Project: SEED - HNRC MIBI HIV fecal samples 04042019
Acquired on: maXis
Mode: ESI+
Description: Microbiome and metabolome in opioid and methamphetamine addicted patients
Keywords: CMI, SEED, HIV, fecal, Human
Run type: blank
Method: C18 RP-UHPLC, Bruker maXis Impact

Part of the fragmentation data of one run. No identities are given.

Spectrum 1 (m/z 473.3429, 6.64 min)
{87.047, 11}, {89.063, 58}, {93.073, 8}, {102.072, 9},
{121.069, 100}, {122.072, 10}, {124.085, 8}, {131.075, 6},
{133.091, 81}, {135.085, 7}, {147.085, 32}, {149.101, 12},
{163.118, 6}, {165.097, 46}, {166.100, 6}, {177.119, 31},
{209.124, 10}, {221.146, 6}, {233.198, 75}, {234.202, 15},
{277.226, 43}, {278.229, 9}

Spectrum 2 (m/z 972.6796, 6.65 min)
{87.047, 8}, {89.063, 28}, {121.069, 6}, {131.075, 12},
{133.090, 70}, {147.085, 7}, {165.097, 11}, {175.103, 14},
{177.118, 38}, {209.125, 5}, {219.130, 6}, {221.146, 11},
{233.198, 32}, {234.202, 6}, {259.215, 8}, {265.174, 5},
{277.226, 56}, {278.229, 12}, {321.254, 12}, {955.651, 18},
{956.655, 9}, {972.679, 100}

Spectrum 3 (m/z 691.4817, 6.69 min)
{87.047, 8}, {89.062, 42}, {121.068, 23}, {131.074, 7},
{133.090, 84}, {134.093, 6}, {147.085, 22}, {149.100, 10},
{163.116, 5}, {165.096, 28}, {175.102, 7}, {177.117, 33},
{191.112, 7}, {209.123, 9}, {221.145, 6}, {233.197, 89},
{234.200, 16}, {259.213, 11}, {275.245, 5}, {277.224, 100},
{278.228, 20}, {321.252, 10}

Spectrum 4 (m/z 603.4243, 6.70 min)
{87.046, 5}, {89.062, 41}, {121.068, 36}, {131.074, 4},
{133.089, 69}, {134.093, 5}, {135.084, 4}, {147.084, 26},
{149.100, 11}, {163.116, 5}, {165.095, 35}, {166.098, 4},
{177.117, 24}, {191.111, 6}, {209.122, 11}, {233.196, 100},
{234.199, 18}, {259.212, 7}, {277.223, 94}, {278.227, 20},
{321.250, 7}, {491.297, 4}

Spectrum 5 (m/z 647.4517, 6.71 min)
{87.046, 6}, {89.062, 43}, {121.068, 30}, {131.073, 5},
{133.089, 77}, {134.092, 6}, {147.084, 26}, {149.100, 12},
{163.116, 6}, {165.095, 32}, {175.101, 5}, {177.117, 28},
{191.111, 6}, {209.122, 10}, {221.144, 5}, {233.196, 97},
{234.199, 18}, {259.212, 9}, {275.244, 5}, {277.223, 100},
{278.227, 21}, {321.250, 8}

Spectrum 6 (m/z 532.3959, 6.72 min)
{89.062, 42}, {121.067, 53}, {133.089, 75}, {134.092, 6},
{147.084, 27}, {149.099, 8}, {163.116, 5}, {165.095, 58},
{166.098, 7}, {177.117, 30}, {209.122, 23}, {221.143, 5},
{233.195, 100}, {234.199, 19}, {277.223, 97}, {278.226, 21},
{315.187, 6}, {321.250, 11}, {403.241, 35}, {404.245, 9},
{515.369, 24}, {516.372, 9}

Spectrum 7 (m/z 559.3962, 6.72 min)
{87.046, 4}, {89.062, 37}, {121.068, 44}, {122.071, 4},
{133.089, 56}, {134.092, 4}, {135.084, 4}, {147.084, 28},
{149.100, 10}, {163.116, 6}, {165.095, 38}, {166.098, 5},
{177.117, 18}, {191.111, 4}, {209.122, 11}, {233.196, 100},
{234.199, 19}, {259.211, 5}, {277.223, 80}, {278.226, 18},
{321.250, 4}, {447.269, 5}

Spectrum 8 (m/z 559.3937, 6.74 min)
{87.046, 4}, {89.062, 39}, {121.067, 44}, {122.071, 4},
{133.088, 55}, {134.092, 4}, {135.084, 4}, {147.083, 27},
{149.099, 10}, {163.115, 5}, {165.094, 39}, {166.098, 5},
{177.116, 18}, {191.110, 4}, {209.121, 11}, {233.194, 100},
{234.198, 18}, {259.211, 5}, {277.221, 81}, {278.225, 17},
{321.249, 4}, {447.267, 5}

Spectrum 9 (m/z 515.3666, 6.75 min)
{89.062, 36}, {93.072, 4}, {119.051, 3}, {119.088, 3},
{121.067, 59}, {122.070, 6}, {133.088, 46}, {134.092, 4},
{135.083, 6}, {147.083, 28}, {148.087, 4}, {149.099, 10},
{163.115, 6}, {165.094, 42}, {166.098, 5}, {177.117, 13},
{209.121, 12}, {233.194, 100}, {234.198, 20}, {277.221, 65},
{278.225, 15}, {403.240, 6}

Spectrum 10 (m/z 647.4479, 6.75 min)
{87.046, 6}, {89.062, 45}, {121.067, 31}, {131.073, 6},
{133.089, 77}, {134.092, 6}, {147.083, 25}, {149.099, 11},
{163.115, 6}, {165.094, 32}, {175.101, 5}, {177.116, 28},
{191.110, 6}, {209.121, 10}, {221.143, 5}, {233.195, 96},
{234.198, 17}, {259.211, 9}, {275.243, 4}, {277.222, 100},
{278.225, 21}, {321.249, 8}

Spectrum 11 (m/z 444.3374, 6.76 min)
{89.061, 33}, {93.071, 6}, {121.066, 100}, {122.070, 9},
{133.088, 52}, {134.091, 4}, {147.082, 25}, {149.098, 7},
{163.114, 4}, {165.093, 80}, {166.097, 9}, {177.116, 13},
{209.120, 28}, {227.131, 7}, {233.193, 73}, {234.197, 14},
{271.158, 7}, {277.220, 48}, {278.223, 11}, {315.185, 81},
{316.188, 15}, {427.311, 9}

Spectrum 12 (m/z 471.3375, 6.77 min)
{89.061, 39}, {93.071, 6}, {119.051, 4}, {119.087, 5},
{121.066, 90}, {122.070, 9}, {133.088, 41}, {135.082, 7},
{147.082, 34}, {149.098, 10}, {150.070, 5}, {159.119, 5},
{163.114, 6}, {165.093, 56}, {166.097, 7}, {177.118, 11},
{209.120, 14}, {233.193, 100}, {234.197, 20}, {277.220, 53},
{278.223, 12}, {359.211, 11}

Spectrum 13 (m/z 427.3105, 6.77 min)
{89.061, 26}, {93.072, 9}, {119.051, 4}, {119.087, 4},
{121.066, 100}, {122.070, 9}, {133.088, 25}, {135.082, 5},
{147.082, 24}, {149.098, 7}, {150.069, 4}, {159.119, 4},
{163.114, 4}, {165.093, 49}, {166.097, 5}, {177.126, 6},
{209.120, 11}, {233.193, 62}, {234.197, 12}, {277.220, 25},
{278.223, 4}, {315.184, 13}

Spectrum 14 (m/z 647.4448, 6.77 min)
{87.046, 7}, {89.061, 48}, {121.066, 29}, {131.071, 5},
{133.088, 80}, {134.091, 5}, {147.083, 28}, {149.098, 13},
{163.114, 8}, {165.094, 29}, {167.109, 5}, {177.115, 28},
{191.109, 5}, {209.120, 10}, {233.193, 97}, {234.197, 17},
{259.208, 10}, {275.241, 5}, {277.220, 100}, {278.223, 19},
{321.246, 8}, {535.315, 5}

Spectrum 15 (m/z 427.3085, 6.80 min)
{89.061, 32}, {93.071, 8}, {118.078, 4}, {119.051, 4},
{121.066, 100}, {122.069, 8}, {133.087, 27}, {135.082, 5},
{147.082, 23}, {149.097, 6}, {150.068, 5}, {159.118, 3},
{163.113, 4}, {165.092, 47}, {166.095, 5}, {177.127, 6},
{209.118, 10}, {233.192, 63}, {234.195, 11}, {277.218, 23},
{278.222, 4}, {315.182, 12}

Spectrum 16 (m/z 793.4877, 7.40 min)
{86.006, 28}, {89.060, 20}, {121.065, 15}, {130.032, 65},
{133.086, 52}, {147.080, 17}, {165.092, 24}, {174.058, 62},
{175.096, 8}, {177.112, 23}, {209.118, 10}, {218.085, 43},
{233.190, 67}, {234.193, 10}, {259.206, 9}, {262.111, 19},
{277.217, 99}, {278.220, 15}, {306.139, 8}, {321.242, 14},
{779.510, 13}, {793.487, 100}

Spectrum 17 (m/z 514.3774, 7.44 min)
{89.060, 38}, {102.067, 5}, {121.064, 52}, {124.080, 10},
{131.069, 5}, {133.086, 100}, {135.079, 11}, {147.081, 9},
{149.096, 17}, {155.095, 6}, {165.091, 51}, {177.113, 39},
{199.125, 7}, {209.116, 27}, {221.139, 15}, {233.191, 8},
{261.220, 13}, {277.216, 6}, {305.248, 20}, {359.205, 49},
{429.275, 6}, {499.358, 5}

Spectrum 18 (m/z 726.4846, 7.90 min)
{89.059, 1}, {133.084, 2}, {134.090, 2}, {177.113, 2},
{278.224, 1}, {297.916, 3}, {299.912, 3}, {301.911, 3},
{302.874, 2}, {347.963, 2}, {349.955, 2}, {350.920, 3},
{351.955, 1}, {352.917, 8}, {354.914, 5}, {355.883, 3},
{357.869, 4}, {723.533, 2}, {726.485, 100}

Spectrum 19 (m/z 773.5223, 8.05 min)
{89.060, 40}, {90.064, 6}, {131.072, 10}, {133.086, 100},
{134.090, 8}, {157.085, 5}, {175.097, 7}, {177.112, 50},
{213.093, 10}, {219.123, 6}, {221.137, 10}, {239.108, 16},
{257.118, 6}, {258.819, 6}, {265.122, 9}, {283.130, 7},
{314.780, 6}, {327.157, 5}, {372.737, 6}, {374.730, 5},
{430.696, 6}, {432.694, 9}

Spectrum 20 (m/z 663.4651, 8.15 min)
{87.046, 9}, {89.061, 44}, {121.068, 6}, {131.072, 10},
{133.088, 100}, {165.093, 6}, {175.099, 8}, {177.114, 40},
{213.093, 15}, {221.140, 11}, {233.193, 21}, {234.197, 5},
{239.110, 24}, {240.113, 5}, {257.122, 7}, {265.126, 12},
{277.221, 24}, {278.224, 5}, {283.138, 10}, {321.245, 6},
{327.164, 9}, {647.448, 8}

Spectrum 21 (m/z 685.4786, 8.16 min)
{87.046, 14}, {89.061, 48}, {131.072, 15}, {133.088, 100},
{134.092, 7}, {166.092, 5}, {175.100, 6}, {177.115, 56},
{213.094, 24}, {219.127, 6}, {221.143, 13}, {239.111, 25},
{240.113, 10}, {241.128, 8}, {257.121, 11}, {265.127, 12},
{283.138, 16}, {301.150, 8}, {309.149, 5}, {327.162, 14},
{351.239, 6}, {371.193, 8}

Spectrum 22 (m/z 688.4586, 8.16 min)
{87.045, 6}, {89.062, 55}, {133.088, 100}, {134.093, 7},
{175.100, 13}, {177.115, 50}, {178.119, 9}, {213.095, 23},
{221.142, 9}, {237.095, 6}, {237.131, 5}, {239.111, 19},
{239.149, 5}, {241.126, 6}, {257.121, 5}, {265.127, 11},
{265.172, 7}, {267.142, 5}, {283.136, 12}, {301.148, 9},
{327.162, 11}, {351.246, 5}

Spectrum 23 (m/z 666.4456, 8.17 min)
{87.045, 7}, {89.062, 56}, {121.067, 7}, {133.088, 100},
{147.083, 7}, {165.094, 7}, {175.098, 6}, {177.115, 47},
{213.095, 19}, {221.142, 9}, {233.194, 21}, {239.110, 19},
{257.124, 6}, {265.125, 9}, {277.221, 30}, {278.224, 7},
{283.139, 12}, {301.146, 6}, {327.164, 8}, {622.041, 8},
{647.446, 12}, {664.473, 13}

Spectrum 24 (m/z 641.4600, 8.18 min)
{87.047, 7}, {89.063, 46}, {131.074, 7}, {133.089, 100},
{134.093, 6}, {175.102, 4}, {177.117, 38}, {178.120, 4},
{213.097, 21}, {221.145, 6}, {237.097, 4}, {239.114, 31},
{240.118, 4}, {241.129, 5}, {257.124, 7}, {265.129, 15},
{267.144, 4}, {283.142, 9}, {301.152, 8}, {327.166, 8},
{351.241, 4}, {371.194, 6}

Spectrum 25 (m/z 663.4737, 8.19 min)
{87.047, 6}, {89.063, 50}, {121.069, 9}, {131.074, 10},
{133.090, 100}, {134.092, 10}, {147.085, 9}, {165.097, 12},
{175.102, 8}, {177.117, 48}, {213.097, 16}, {221.145, 11},
{233.197, 23}, {239.113, 15}, {265.129, 12}, {277.225, 37},
{278.228, 12}, {283.141, 7}, {301.152, 8}, {321.250, 8},
{327.170, 8}, {647.455, 14}

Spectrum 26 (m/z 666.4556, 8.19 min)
{89.062, 49}, {121.068, 11}, {131.073, 14}, {133.090, 100},
{147.084, 12}, {165.096, 18}, {175.101, 10}, {177.116, 48},
{209.122, 7}, {213.098, 16}, {221.145, 16}, {233.198, 23},
{234.199, 8}, {239.112, 16}, {265.130, 9}, {277.224, 54},
{278.226, 10}, {327.169, 7}, {622.050, 11}, {647.457, 25},
{648.456, 7}, {664.481, 24}

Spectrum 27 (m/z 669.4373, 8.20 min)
{89.064, 4}, {133.089, 7}, {134.091, 2}, {165.098, 2},
{177.117, 3}, {196.866, 1}, {200.107, 1}, {209.121, 2},
{233.189, 2}, {234.200, 3}, {265.177, 1}, {277.224, 2},
{278.224, 6}, {373.246, 1}, {437.256, 3}, {543.262, 2},
{622.047, 9}, {623.057, 1}, {649.463, 3}, {655.406, 3},
{667.482, 2}, {669.436, 100}

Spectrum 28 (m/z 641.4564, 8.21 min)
{87.046, 6}, {89.062, 62}, {124.084, 5}, {131.074, 6},
{133.089, 100}, {175.104, 5}, {177.116, 42}, {213.096, 24},
{221.144, 12}, {237.096, 6}, {239.112, 39}, {239.154, 6},
{240.115, 10}, {241.126, 6}, {257.124, 6}, {265.128, 11},
{265.171, 5}, {266.128, 7}, {283.141, 14}, {327.166, 7},
{351.239, 6}, {371.192, 6}

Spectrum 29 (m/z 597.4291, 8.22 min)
{89.062, 40}, {131.073, 8}, {133.089, 100}, {175.100, 6},
{177.116, 46}, {195.128, 5}, {213.095, 22}, {221.143, 14},
{239.112, 33}, {240.118, 6}, {257.123, 6}, {259.141, 5},
{265.128, 14}, {265.175, 5}, {267.139, 5}, {283.138, 9},
{301.151, 8}, {309.156, 6}, {325.225, 6}, {327.167, 14},
{351.243, 7}, {371.192, 7}

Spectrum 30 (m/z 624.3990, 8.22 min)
{478.000, 4}, {540.018, 11}, {558.028, 3}, {622.042, 100},
{624.397, 3}

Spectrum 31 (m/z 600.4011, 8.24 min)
{87.046, 5}, {89.060, 71}, {131.072, 7}, {133.087, 100},
{134.090, 9}, {177.114, 30}, {213.093, 39}, {221.141, 9},
{239.109, 44}, {240.111, 7}, {241.125, 7}, {257.119, 14},
{265.126, 21}, {267.140, 5}, {283.136, 20}, {301.148, 8},
{302.152, 5}, {309.151, 7}, {327.161, 8}, {351.235, 6},
{371.189, 9}, {395.265, 5}

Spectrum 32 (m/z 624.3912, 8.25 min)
{477.993, 4}, {540.011, 12}, {558.021, 3}, {622.034, 100}

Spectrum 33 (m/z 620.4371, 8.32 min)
{89.060, 11}, {121.065, 9}, {133.086, 22}, {165.090, 8},
{177.112, 8}, {233.191, 20}, {277.217, 21}, {289.944, 7},
{331.954, 9}, {353.959, 6}, {393.970, 20}, {413.976, 16},
{415.972, 15}, {455.989, 15}, {457.986, 6}, {475.994, 18},
{477.989, 35}, {540.006, 100}, {541.008, 10}, {558.016, 32},
{603.408, 9}, {620.440, 6}

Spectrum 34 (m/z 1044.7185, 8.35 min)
{89.061, 33}, {131.072, 11}, {133.086, 82}, {175.098, 11},
{177.112, 70}, {213.091, 18}, {214.097, 10}, {219.126, 10},
{221.140, 17}, {239.108, 25}, {265.166, 10}, {301.148, 21},
{327.164, 12}, {345.181, 11}, {345.244, 10}, {347.183, 10},
{780.419, 9}, {915.566, 18}, {1027.702, 19}, {1028.697, 19},
{1029.696, 12}, {1044.719, 100}

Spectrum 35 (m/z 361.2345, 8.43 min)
{82.945, 6}, {184.887, 9}, {196.864, 8}, {198.862, 12},
{200.859, 7}, {256.820, 5}, {361.235, 100}

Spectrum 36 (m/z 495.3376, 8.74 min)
{133.086, 3}, {277.212, 3}, {292.191, 10}, {293.190, 5},
{492.365, 12}, {493.315, 100}, {493.371, 13}

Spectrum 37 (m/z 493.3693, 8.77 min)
{89.059, 13}, {133.091, 11}, {138.906, 5}, {171.061, 7},
{198.863, 9}, {227.130, 6}, {292.189, 100}, {293.188, 16},
{307.113, 5}, {315.262, 8}, {316.185, 10}, {365.176, 6},
{381.191, 12}, {421.330, 11}, {422.337, 8}, {493.370, 28}

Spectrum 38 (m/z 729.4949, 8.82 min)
{133.085, 25}, {191.913, 16}, {244.917, 19}, {246.911, 23},
{249.871, 31}, {251.866, 28}, {254.822, 17}, {256.819, 16},
{299.912, 49}, {301.912, 49}, {302.872, 41}, {304.868, 56},
{306.866, 16}, {349.958, 23}, {350.918, 28}, {352.916, 100},
{354.914, 76}, {355.875, 61}, {356.910, 39}, {357.871, 87},
{359.869, 36}, {360.830, 31}

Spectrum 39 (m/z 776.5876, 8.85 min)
{89.058, 24}, {133.086, 100}, {134.092, 12}, {157.083, 25},
{177.113, 58}, {191.107, 10}, {209.119, 11}, {261.222, 10},
{275.238, 10}, {277.217, 32}, {278.220, 15}, {372.738, 11},
{389.338, 12}, {430.695, 10}, {432.693, 16}, {488.654, 10},
{535.315, 13}, {647.437, 56}, {648.439, 21}, {759.559, 34},
{760.565, 14}, {776.589, 87}

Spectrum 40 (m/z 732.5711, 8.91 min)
{246.913, 16}, {249.869, 21}, {251.870, 30}, {254.825, 22},
{256.823, 17}, {277.214, 18}, {301.917, 21}, {302.875, 22},
{304.873, 50}, {306.871, 21}, {309.828, 25}, {352.920, 21},
{354.921, 20}, {355.878, 40}, {356.919, 23}, {357.875, 100},
{359.873, 63}, {360.835, 63}, {361.869, 20}, {362.831, 42},
{412.874, 19}, {603.418, 17}

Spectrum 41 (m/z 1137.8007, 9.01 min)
{133.084, 4}, {233.192, 5}, {254.212, 100}, {255.214, 15},
{277.217, 10}, {298.237, 34}, {342.264, 9}, {386.292, 10},
{430.319, 6}, {474.339, 3}, {518.370, 4}, {938.602, 8},
{1120.774, 43}, {1121.777, 28}, {1122.778, 12}, {1137.801, 7}

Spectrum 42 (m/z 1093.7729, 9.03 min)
{233.190, 5}, {254.212, 100}, {255.215, 20}, {277.216, 11},
{298.238, 30}, {299.242, 4}, {342.264, 9}, {386.291, 9},
{430.317, 7}, {894.577, 10}, {1076.745, 47}, {1077.748, 30},
{1078.754, 11}, {1093.773, 5}

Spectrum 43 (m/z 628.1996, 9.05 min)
{73.048, 9}, {149.047, 8}, {207.033, 6}, {223.066, 53},
{224.066, 11}, {225.046, 23}, {267.001, 15}, {281.054, 17},
{285.012, 35}, {286.013, 10}, {299.065, 42}, {300.066, 13},
{341.020, 11}, {355.073, 100}, {356.074, 37}, {357.071, 20},
{359.032, 23}, {360.032, 8}, {371.105, 17}, {372.105, 7},
{429.092, 8}, {625.399, 8}

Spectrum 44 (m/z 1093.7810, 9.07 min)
{233.196, 6}, {254.214, 100}, {255.218, 18}, {277.222, 5},
{298.241, 31}, {299.244, 3}, {321.244, 4}, {342.268, 6},
{343.269, 4}, {386.289, 6}, {430.320, 6}, {474.351, 4},
{894.587, 8}, {1076.754, 39}, {1077.762, 22}, {1078.761, 6},
{1093.780, 5}

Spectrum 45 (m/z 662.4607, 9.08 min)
{87.046, 12}, {89.062, 21}, {103.042, 14}, {121.067, 52},
{131.074, 13}, {133.088, 45}, {135.084, 7}, {147.083, 33},
{149.099, 10}, {165.094, 38}, {175.100, 14}, {177.116, 21},
{191.109, 10}, {209.122, 17}, {233.195, 100}, {234.198, 16},
{259.211, 10}, {277.222, 95}, {278.224, 17}, {321.249, 15},
{647.446, 11}, {662.460, 7}

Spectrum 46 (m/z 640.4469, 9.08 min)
{87.046, 14}, {89.062, 17}, {103.041, 14}, {121.067, 62},
{131.073, 20}, {133.089, 31}, {147.083, 30}, {149.099, 15},
{163.114, 8}, {165.094, 51}, {175.099, 11}, {177.116, 16},
{179.111, 6}, {191.100, 10}, {209.121, 19}, {233.195, 100},
{234.197, 17}, {259.211, 8}, {277.222, 92}, {278.225, 22},
{321.248, 8}, {640.445, 9}

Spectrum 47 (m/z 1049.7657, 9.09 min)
{233.196, 5}, {254.216, 100}, {255.220, 16}, {277.221, 10},
{298.244, 27}, {299.245, 6}, {342.271, 9}, {386.299, 8},
{430.325, 6}, {850.569, 9}, {851.573, 5}, {1032.739, 52},
{1033.743, 31}, {1034.744, 11}

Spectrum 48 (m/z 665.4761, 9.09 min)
{87.045, 12}, {89.062, 26}, {121.067, 52}, {131.073, 13},
{133.089, 57}, {147.081, 27}, {149.100, 9}, {165.095, 39},
{175.099, 13}, {177.115, 28}, {191.110, 8}, {209.121, 11},
{221.143, 7}, {233.195, 92}, {234.199, 12}, {259.214, 8},
{277.222, 100}, {278.223, 17}, {321.250, 12}, {647.447, 23},
{648.453, 9}, {665.476, 9}

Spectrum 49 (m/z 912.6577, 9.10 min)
{89.062, 19}, {133.089, 65}, {175.099, 7}, {177.116, 33},
{213.093, 12}, {221.145, 11}, {239.108, 9}, {257.121, 16},
{259.135, 8}, {265.169, 6}, {301.149, 11}, {325.222, 18},
{345.172, 6}, {353.256, 7}, {369.251, 10}, {437.351, 48},
{438.356, 15}, {481.378, 29}, {482.382, 7}, {895.626, 17},
{896.634, 10}, {912.659, 100}

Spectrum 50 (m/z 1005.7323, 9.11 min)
{233.193, 5}, {254.215, 100}, {255.218, 16}, {277.219, 8},
{298.242, 27}, {299.245, 5}, {342.268, 7}, {386.295, 8},
{430.323, 5}, {806.536, 9}, {807.538, 4}, {988.704, 49},
{989.707, 31}, {990.710, 10}, {1005.726, 3}

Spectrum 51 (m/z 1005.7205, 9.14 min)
{233.191, 5}, {254.212, 100}, {255.216, 15}, {277.218, 10},
{298.239, 25}, {299.241, 5}, {342.264, 7}, {386.291, 8},
{430.318, 4}, {806.528, 10}, {807.530, 5}, {988.694, 52},
{989.698, 27}, {990.697, 10}, {1005.722, 4}

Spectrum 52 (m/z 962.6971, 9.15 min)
{233.191, 4}, {254.212, 100}, {255.216, 17}, {277.216, 8},
{298.238, 27}, {299.242, 5}, {342.264, 6}, {386.291, 7},
{430.317, 5}, {762.500, 11}, {763.503, 5}, {944.668, 49},
{945.670, 30}, {946.674, 10}

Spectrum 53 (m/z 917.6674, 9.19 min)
{233.190, 4}, {254.212, 100}, {255.215, 17}, {277.216, 7},
{298.238, 27}, {299.241, 5}, {342.265, 6}, {386.290, 6},
{430.317, 4}, {718.473, 12}, {719.477, 6}, {900.641, 42},
{901.643, 23}, {902.646, 7}

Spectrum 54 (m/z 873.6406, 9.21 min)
{233.190, 4}, {254.212, 100}, {255.215, 17}, {277.216, 6},
{298.238, 25}, {299.241, 4}, {342.265, 5}, {386.290, 6},
{430.317, 5}, {674.446, 15}, {675.451, 7}, {744.490, 3},
{856.614, 44}, {857.618, 24}, {858.620, 7}

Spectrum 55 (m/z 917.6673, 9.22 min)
{233.190, 3}, {254.212, 100}, {255.215, 16}, {277.216, 6},
{298.238, 24}, {299.241, 5}, {342.264, 6}, {386.289, 6},
{430.316, 5}, {718.474, 12}, {719.475, 5}, {900.641, 40},
{901.644, 22}, {902.646, 7}

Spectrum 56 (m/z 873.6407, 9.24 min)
{233.190, 4}, {254.212, 100}, {255.215, 17}, {277.217, 6},
{298.238, 26}, {299.242, 5}, {342.264, 5}, {386.290, 5},
{430.317, 4}, {674.447, 15}, {675.451, 6}, {856.614, 42},
{857.617, 21}, {858.622, 6}

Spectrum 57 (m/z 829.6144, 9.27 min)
{233.191, 4}, {254.212, 100}, {255.215, 17}, {277.217, 6},
{298.238, 24}, {299.242, 5}, {342.264, 4}, {386.291, 4},
{430.316, 3}, {630.422, 18}, {631.425, 7}, {700.463, 4},
{812.588, 36}, {813.592, 19}, {814.594, 5}

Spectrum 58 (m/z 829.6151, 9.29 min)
{233.190, 4}, {254.212, 100}, {255.215, 18}, {277.217, 6},
{298.238, 24}, {299.242, 5}, {342.265, 5}, {386.290, 5},
{430.316, 3}, {630.423, 18}, {631.424, 6}, {812.588, 32},
{813.591, 17}, {814.596, 5}

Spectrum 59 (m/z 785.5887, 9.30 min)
{233.191, 3}, {254.212, 100}, {255.215, 18}, {277.216, 5},
{298.238, 22}, {299.242, 4}, {342.265, 4}, {386.291, 4},
{586.396, 20}, {587.400, 7}, {656.437, 4}, {768.561, 38},
{769.566, 20}, {770.570, 5}

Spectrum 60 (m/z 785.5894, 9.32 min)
{233.190, 4}, {254.212, 100}, {255.215, 17}, {277.216, 5},
{298.238, 22}, {299.242, 5}, {342.264, 4}, {386.291, 3},
{586.396, 20}, {587.399, 8}, {656.437, 4}, {768.562, 31},
{769.566, 16}, {770.569, 5}

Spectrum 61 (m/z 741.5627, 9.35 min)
{233.191, 3}, {254.212, 100}, {255.215, 17}, {277.216, 4},
{298.238, 19}, {299.241, 3}, {430.244, 3}, {542.370, 24},
{543.372, 8}, {612.411, 5}, {724.536, 28}, {725.539, 13},
{726.544, 3}

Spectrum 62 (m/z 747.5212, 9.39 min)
{89.061, 4}, {133.086, 14}, {177.111, 7}, {233.188, 6},
{254.214, 16}, {255.214, 5}, {256.821, 8}, {277.217, 11},
{314.778, 6}, {316.781, 5}, {367.780, 5}, {370.740, 6},
{371.775, 10}, {372.738, 17}, {374.736, 12}, {425.741, 6},
{427.739, 7}, {428.702, 6}, {430.696, 9}, {544.371, 5},
{727.539, 5}, {747.522, 100}

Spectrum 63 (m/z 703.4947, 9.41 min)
{233.189, 1}, {254.211, 3}, {255.218, 2}, {256.219, 3},
{277.218, 2}, {449.286, 1}, {683.523, 1}, {703.494, 100}
